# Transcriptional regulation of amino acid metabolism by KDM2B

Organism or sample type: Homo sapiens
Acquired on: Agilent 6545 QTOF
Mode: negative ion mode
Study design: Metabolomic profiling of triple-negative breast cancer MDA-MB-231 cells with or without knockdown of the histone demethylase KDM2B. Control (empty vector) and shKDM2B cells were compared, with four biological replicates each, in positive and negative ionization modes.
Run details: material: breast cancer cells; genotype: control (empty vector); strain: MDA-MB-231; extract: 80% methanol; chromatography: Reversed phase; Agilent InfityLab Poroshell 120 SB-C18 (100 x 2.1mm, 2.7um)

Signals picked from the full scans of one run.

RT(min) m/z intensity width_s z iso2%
1.18 552.6121 4.6e5 3 - -
1.18 530.6539 4.3e5 3 - -
1.18 808.4015 4.2e5 3 - -
1.18 515.6459 4.1e5 4 - -
1.18 812.3952 4.1e5 3 - -
1.18 581.5912 4.1e5 3 - -
1.18 636.5210 4.0e5 3 - -
1.18 600.5940 3.9e5 3 - -
1.18 694.4793 3.8e5 3 - -
1.18 551.6123 3.8e5 3 - -
1.19 558.5958 2.0e6 3 1 -
1.19 410.7418 1.1e6 5 - -
1.19 506.6747 1.1e6 4 - -
1.19 448.7157 9.5e5 3 - -
1.19 470.6980 8.1e5 4 - -
1.19 485.6675 7.0e5 4 - -
1.19 616.5531 7.0e5 3 - -
1.19 556.5969 6.2e5 3 - -
1.19 644.5762 5.5e5 4 - -
1.19 457.6870 5.4e5 3 - -
1.19 624.5877 4.7e5 3 - -
1.19 798.4169 4.7e5 3 - -
1.19 573.6045 4.6e5 4 - -
1.19 487.6638 4.5e5 4 - -
1.20 330.8019 3.8e6 5 - -
1.20 388.7596 3.1e6 5 - -
1.20 203.0197 1.3e6 4 - -
1.20 260.9789 1.2e6 3 - -
1.20 401.8590 1.2e6 3 - -
1.20 399.8627 7.8e5 3 - -
1.20 320.9343 6.1e5 3 - -
1.20 459.8194 6.1e5 3 - -
1.20 318.9381 5.2e5 4 - -
1.20 393.9081 4.8e5 4 - -
1.20 391.9121 3.9e5 3 - -
1.20 183.0350 3.9e5 3 - -
1.20 335.9502 3.8e5 4 - -
1.21 215.0325 7.5e7 4 1 33
1.21 145.0608 1.1e7 4 - -
1.21 212.8863 1.0e7 5 - -
1.21 272.8427 5.9e6 6 - -
1.21 225.9857 5.0e6 3 1 33
1.21 124.0062 3.4e6 5 - -
1.21 283.9449 2.4e6 4 - -
1.21 261.9635 2.1e6 4 - -
1.21 132.0291 1.6e6 5 - -
1.21 285.9420 1.6e6 4 - -
1.21 168.0421 1.5e6 3 - -
1.21 263.9605 1.5e6 3 - -
1.21 403.9037 1.2e6 3 - -
1.21 181.0377 1.2e6 4 - -
1.21 181.9650 9.5e5 3 - -
1.21 220.0320 9.0e5 4 - -
1.21 341.9035 7.5e5 3 - -
1.21 343.9014 7.5e5 3 - -
1.21 319.9223 6.5e5 3 - -
1.21 321.9190 6.3e5 4 - -
1.21 219.0447 6.2e5 3 - -
1.21 463.8598 4.7e5 3 - -
1.21 245.0432 4.7e5 7 - -
1.21 275.9943 4.7e5 4 - -
1.21 228.8605 4.7e5 5 - -
1.21 183.9622 4.4e5 3 - -
1.21 395.9536 4.1e5 3 - -
1.21 521.8184 4.0e5 3 - -
1.21 380.9383 3.6e5 4 - -
1.22 146.0447 7.8e7 4 1 1
1.22 154.9270 2.7e7 5 - -
1.22 204.0037 1.2e7 4 - -
1.22 156.9243 9.0e6 5 - -
1.22 266.0051 7.9e6 3 1 -
1.22 206.0011 3.8e6 4 - -
1.22 128.0341 3.1e6 4 - -
1.22 102.0547 2.9e6 4 - -
1.22 332.8458 2.8e6 4 - -
1.22 80.9734 2.1e6 8 - -
1.22 334.8432 1.9e6 5 - -
1.22 250.8606 1.8e6 5 - -
1.22 248.8631 1.7e6 5 - -
1.22 392.8021 1.6e6 5 - -
1.22 287.9867 1.6e6 3 - -
1.22 323.9632 1.4e6 3 - -
1.22 345.9451 1.4e6 4 - -
1.22 381.9222 1.2e6 4 - -
1.22 292.0728 1.1e6 4 - -
1.22 443.9224 9.7e5 4 - -
1.22 118.0497 8.4e5 12 - -
1.22 383.9193 7.8e5 4 - -
1.22 452.8043 7.7e5 4 - -
1.22 405.9007 7.3e5 4 - -
1.22 315.0814 7.1e5 3 - -
1.22 187.0370 7.0e5 4 - -
1.22 280.0360 6.8e5 4 - -
1.22 170.9010 6.6e5 5 - -
1.22 465.9035 5.2e5 3 - -
1.22 325.9605 5.0e5 3 - -
1.22 347.9428 4.3e5 3 - -
1.22 196.8421 4.2e5 5 - -
1.22 294.0693 4.2e5 3 - -
1.22 265.0211 4.1e5 3 - -
1.22 243.0384 4.1e5 3 - -
1.23 96.9682 7.2e7 6 1 1
1.23 132.9450 1.6e7 5 - -
1.23 194.9457 1.2e7 3 - -
1.23 135.0287 9.4e6 6 1 1
1.23 216.9277 8.3e6 5 - -
1.23 274.8874 5.0e6 5 - -
1.23 244.0223 4.5e6 4 - -
1.23 126.9038 3.3e6 5 - -
1.23 314.9055 3.2e6 3 - -
1.23 336.8881 2.8e6 4 - -
1.23 363.9825 1.9e6 3 - -
1.23 385.9646 1.9e6 4 1 -
1.23 142.9740 1.8e6 6 - -
1.23 276.8838 1.7e6 4 - -
1.23 394.8460 1.7e6 4 - -
1.23 252.9053 1.5e6 5 - -
1.23 277.0333 1.4e6 4 - -
1.23 434.8651 1.1e6 4 - -
1.23 292.9235 1.1e6 3 - -
1.23 136.9165 1.0e6 6 - -
1.23 310.8643 8.7e5 5 - -
1.23 456.8457 8.2e5 3 - -
1.23 334.9915 7.9e5 4 - -
1.23 326.1096 7.2e5 3 - -
1.23 198.9173 7.0e5 5 - -
1.23 505.9231 6.7e5 3 - -
1.23 254.9020 6.2e5 5 - -
1.23 483.9406 6.1e5 3 - -
1.23 312.8610 5.9e5 5 - -
1.23 407.9455 5.7e5 4 - -
1.23 396.8424 4.9e5 4 - -
1.23 454.8013 4.5e5 4 - -
1.23 514.8053 4.0e5 3 - -
1.23 307.1152 3.9e5 5 - -
1.23 510.7634 3.9e5 3 - -
1.23 281.9786 3.7e5 3 - -
1.23 445.9196 3.6e5 4 - -
1.23 179.0552 3.6e5 8 - -
1.24 82.9527 4.0e6 7 - -
1.24 176.9352 3.1e6 4 - -
1.24 84.9497 1.7e6 8 - -
1.24 412.8833 7.9e5 4 - -
1.25 184.9848 1.1e6 7 - -
1.25 110.9838 5.4e5 3 - -
1.27 606.0750 1.3e7 12 1 5
1.27 308.0990 2.1e6 6 1 -
1.27 166.9742 1.2e6 8 - -
1.27 726.0338 1.2e6 6 1 6
1.27 748.0174 8.4e5 7 1 -
1.27 130.0609 5.7e5 3 - -
1.27 88.0390 4.8e5 4 - -
1.27 166.0379 4.3e5 3 - -
1.27 233.0778 3.7e5 5 - -
1.28 168.9898 1.7e6 8 - -
1.28 402.0117 7.9e5 8 - -
1.28 190.0712 5.5e5 7 - -
1.29 256.0597 6.3e6 6 1 35
1.29 197.8074 2.4e6 6 - -
1.29 195.8101 1.9e6 6 - -
1.29 199.8043 1.2e6 6 - -
1.29 304.0447 5.5e5 5 1 33
1.30 160.8411 1.5e6 8 - -
1.30 162.8380 1.4e6 8 - -
1.30 160.0605 9.8e5 5 - -
1.30 164.8350 4.2e5 8 - -
1.31 338.9885 1.3e6 10 - -
1.31 192.0329 6.9e5 8 - -
1.31 213.0101 5.7e5 3 - -
1.32 161.0446 3.8e5 22 - -
1.36 628.0570 3.4e6 9 1 5
1.36 686.0171 1.2e6 9 1 29
1.36 347.0750 6.0e5 6 1 33
1.36 743.9738 3.9e5 8 1 67
1.39 565.0476 1.3e6 16 1 -
1.39 563.9214 6.0e5 3 - -
1.39 567.9640 5.7e5 3 1 -
1.39 236.0233 5.2e5 4 - -
1.39 565.9188 3.7e5 3 - -
1.41 426.0226 8.7e7 3 1 2
1.41 558.0642 4.8e6 3 1 -
1.41 105.0179 4.6e6 3 1 -
1.41 483.9813 4.1e6 3 1 30
1.41 402.9953 3.3e6 17 1 3
1.41 322.0444 2.6e6 3 - -
1.41 494.0091 2.6e6 3 1 4
1.41 853.0531 2.5e6 3 1 -
1.41 448.0040 2.2e6 3 1 2
1.41 527.9712 2.1e6 10 1 4
1.41 875.0335 1.7e6 3 1 7
1.41 523.9989 1.5e6 3 1 3
1.41 199.0005 1.4e6 3 - -
1.41 545.9823 1.3e6 4 1 -
1.41 897.0141 1.0e6 3 1 -
1.41 166.0167 9.4e5 3 - -
1.41 299.0375 7.4e5 3 - -
1.41 159.0095 5.5e5 16 - -
1.41 515.9907 5.4e5 3 1 -
1.41 625.9468 5.2e5 6 - -
1.41 579.0288 4.4e5 4 - -
1.41 386.0169 4.1e5 3 - -
1.41 919.0001 4.0e5 3 1 -
1.42 505.9882 1.5e7 7 1 -
1.42 176.9352 3.7e6 18 - -
1.42 175.0351 9.1e5 3 - -
1.42 869.0492 5.5e5 3 1 -
1.42 891.0312 4.4e5 3 1 -
1.43 442.0181 1.1e7 5 1 3
1.43 582.0270 2.4e6 3 1 -
1.44 133.0131 1.5e8 4 1 1
1.44 115.0023 7.4e6 4 - -
1.44 289.0174 4.5e6 3 1 -
1.44 275.0220 3.2e6 3 1 -
1.44 457.0496 1.6e6 3 1 4
1.44 196.0275 1.5e6 4 1 4
1.44 742.0674 9.2e5 4 1 -
1.44 274.0254 8.7e5 3 - -
1.44 267.0359 8.4e5 3 - -
1.44 89.0229 8.0e5 4 - -
1.44 217.0156 6.6e5 5 - -
1.44 87.0072 6.1e5 6 - -
1.44 598.0223 6.0e5 3 - -
1.44 499.9751 5.6e5 8 1 31
1.44 463.9997 5.4e5 6 1 -
1.44 346.9770 4.7e5 3 - -
1.44 750.0588 4.4e5 3 - -
1.44 230.9909 4.1e5 3 - -
1.44 445.0215 3.6e5 3 - -
1.45 323.0292 1.1e7 4 1 -
1.45 190.9722 3.5e6 3 - -
1.45 192.9690 1.2e6 4 - -
1.45 212.9541 9.9e5 3 - -
1.45 252.9731 8.6e5 4 - -
1.45 201.0012 7.9e5 4 1 -
1.45 479.0332 7.7e5 3 1 -
1.45 248.9311 5.4e5 4 - -
1.45 485.1015 4.9e5 6 - -
1.45 270.9134 4.2e5 3 - -
1.45 421.0070 4.1e5 3 1 -
1.45 250.9286 3.8e5 4 - -
1.46 380.9878 9.0e5 4 1 32
1.47 112.0391 4.8e5 6 - -
1.47 190.0171 4.5e5 7 - -
1.49 146.0447 9.5e6 4 1 1
1.49 204.0036 1.0e6 4 - -
1.50 92.9266 4.7e6 6 - -
1.50 94.9237 3.2e6 6 - -
1.50 102.9554 1.9e6 10 - -
1.50 150.8856 5.3e5 6 - -
1.50 152.8825 4.9e5 6 - -
1.50 212.8863 4.8e5 3 - -
1.51 156.9243 6.2e5 6 - -
1.51 160.8409 4.1e5 6 - -
1.52 506.1559 7.4e5 3 1 -
1.52 116.0704 4.5e5 3 - -
1.52 231.0984 4.5e5 3 1 -
1.52 162.8380 3.7e5 6 - -
1.53 145.0132 1.7e7 5 - -
1.53 101.0231 4.2e6 5 1 -
1.53 202.9725 1.6e6 4 - -
1.53 224.9542 9.4e5 4 1 35
1.53 166.9954 8.0e5 5 - -
1.53 204.9695 4.5e5 5 - -
1.53 264.9732 4.3e5 4 - -
1.56 492.0775 8.8e5 4 1 -
1.56 514.0587 5.4e5 4 1 -
1.57 346.0562 2.8e7 4 1 2
1.57 404.0150 3.6e6 4 1 32
1.57 414.0438 1.8e6 4 1 -
1.57 693.1198 1.4e6 3 1 5
1.57 444.0333 1.1e6 4 1 4
1.57 588.0770 8.3e5 6 1 5
1.57 715.1002 7.1e5 4 1 -
1.57 461.9732 5.6e5 4 1 62
1.57 466.0156 4.8e5 4 1 -
1.57 382.0323 4.2e5 4 1 53
1.57 472.0013 3.9e5 4 1 28
1.58 248.9600 4.3e5 4 1 -
1.58 336.0877 3.9e5 4 1 -
1.59 112.9843 4.6e7 5 1 -
1.59 187.0717 1.3e6 4 - -
1.59 226.9782 1.1e6 4 - -
1.59 134.0460 6.4e5 7 - -
1.59 410.0277 5.0e5 4 1 -
1.59 142.9951 3.8e5 9 - -
1.60 362.0507 4.0e6 3 1 -
1.60 386.0169 7.2e5 3 - -
1.61 328.0586 6.1e6 3 1 4
1.61 669.1356 1.0e6 3 1 -
1.61 364.0354 1.0e6 3 - -
1.61 653.1415 9.9e5 3 1 -
1.61 657.1259 8.7e5 2 1 -
1.61 366.0321 4.5e5 3 - -
1.61 396.0454 4.0e5 3 - -
1.63 635.1436 4.5e6 6 1 11
1.63 342.0535 7.4e5 7 1 38
1.63 484.0191 7.3e5 7 1 -
1.63 942.2289 7.2e5 5 1 23
1.63 813.0736 3.8e5 8 1 -
1.64 231.0617 1.0e6 4 1 -
1.64 304.0611 1.0e6 5 - -
1.64 322.0719 8.8e5 6 1 -
1.64 1073.7870 8.2e5 3 2 -
1.64 261.0729 5.9e5 4 1 -
1.64 920.7455 5.9e5 3 1 -
1.64 260.0706 4.0e5 4 - -
1.65 306.0765 1.8e8 6 1 4
1.65 613.1619 3.8e7 5 1 10
1.65 338.0668 1.1e7 5 1 4
1.65 920.2430 3.5e6 4 1 22
1.65 272.0888 1.5e6 5 1 -
1.65 645.1492 1.2e6 5 1 10
1.65 354.0616 9.5e5 5 1 6
1.65 288.0664 3.9e5 8 1 -
1.65 1098.2576 3.6e5 3 2 -
1.66 174.0397 2.0e7 5 1 1
1.66 643.1714 5.0e5 5 1 -
1.66 130.0497 4.9e5 5 - -
1.67 662.1029 6.1e6 5 1 6
1.67 969.1847 3.4e6 5 1 18
1.67 481.1257 9.0e5 4 1 -
1.67 540.0534 7.8e5 5 1 -
1.67 506.1553 5.1e5 5 1 -
1.67 694.1289 4.4e5 4 1 -
1.68 187.0411 1.6e7 5 1 -
1.68 186.0445 4.3e6 5 - -
1.68 179.0553 9.6e5 4 1 -
1.70 89.0229 2.9e8 6 1 -
1.70 135.0286 9.3e5 6 - -
1.70 173.0254 7.0e5 6 - -
1.70 119.0336 5.8e5 5 - -
1.70 698.0791 5.0e5 5 1 40
1.71 87.0073 1.1e6 31 - -
1.71 364.0353 6.6e5 5 1 43
1.71 148.0425 4.6e5 3 - -
1.71 657.1257 3.7e5 4 - -
1.72 201.0370 3.5e6 4 1 3
1.72 115.0194 5.5e5 6 - -
1.72 386.0170 4.3e5 3 - -
1.73 147.0286 7.4e6 4 - -
1.73 217.0824 2.4e6 3 1 -
1.73 157.0106 2.2e6 5 - -
1.73 401.0161 1.3e6 6 1 -
1.73 245.0470 1.1e6 3 1 -
1.73 148.9789 6.2e5 4 - -
1.74 129.0181 6.7e5 5 - -
1.74 520.0863 5.2e5 4 1 -
1.75 167.0199 2.2e6 4 1 -
1.75 303.0331 5.4e5 4 - -
1.75 289.0372 4.9e5 3 - -
1.76 191.0191 6.1e7 5 1 1
1.76 111.0074 1.7e6 5 1 -
1.76 248.9785 1.4e6 6 1 31
1.76 405.0297 1.3e6 4 1 3
1.78 217.0156 9.9e5 4 1 -
1.78 259.0067 9.0e5 5 - -
1.78 270.9599 4.0e5 6 - -
1.80 507.1397 1.8e6 5 1 3
1.81 527.9710 5.2e5 15 1 4
1.82 102.9554 5.5e5 10 - -
1.82 92.9265 5.2e5 11 - -
1.82 94.9235 4.1e5 11 - -
1.84 168.0658 2.6e6 4 1 -
1.86 468.1296 8.6e6 6 1 3
1.86 490.1110 8.1e5 6 1 4
1.88 290.0888 3.1e6 6 1 2
1.88 378.0982 8.2e5 4 1 4
1.91 185.9929 1.9e6 7 - -
1.91 187.9900 6.3e5 7 - -
1.92 196.0222 2.0e6 8 1 -
1.92 248.0235 6.0e5 7 1 6
1.92 290.8741 5.0e5 7 - -
1.93 128.0341 1.9e8 5 1 1
1.93 257.0783 1.5e7 4 1 1
1.93 279.0597 7.5e6 4 1 1
1.93 164.0111 1.8e6 6 1 34
1.93 226.0115 1.7e6 5 1 -
1.93 232.0267 7.0e5 5 1 -
1.93 430.0836 6.2e5 4 1 -
1.93 174.0396 5.5e5 5 - -
1.95 197.8070 8.1e5 7 - -
1.95 195.8101 6.0e5 6 - -
1.95 288.8767 5.4e5 7 1 -
1.96 173.0082 2.9e6 4 - -
1.96 199.8044 3.7e5 6 - -
1.96 481.9778 3.7e5 39 - -
1.97 422.0883 9.0e6 8 1 -
1.97 444.0701 1.1e6 9 - -
1.99 160.0606 2.3e6 5 - -
2.01 378.0983 3.2e6 4 1 4
2.02 217.1188 2.7e6 4 1 -
2.02 485.1017 8.5e5 4 1 8
2.05 611.1448 2.3e7 5 1 10
2.05 633.1264 2.0e6 5 1 9
2.05 210.0375 4.0e5 5 1 -
2.06 188.0555 8.8e7 5 1 1
2.06 377.1205 2.5e6 4 - -
2.06 144.0654 1.2e6 5 - -
2.06 399.1018 1.2e6 4 1 -
2.06 256.0434 9.1e5 5 1 -
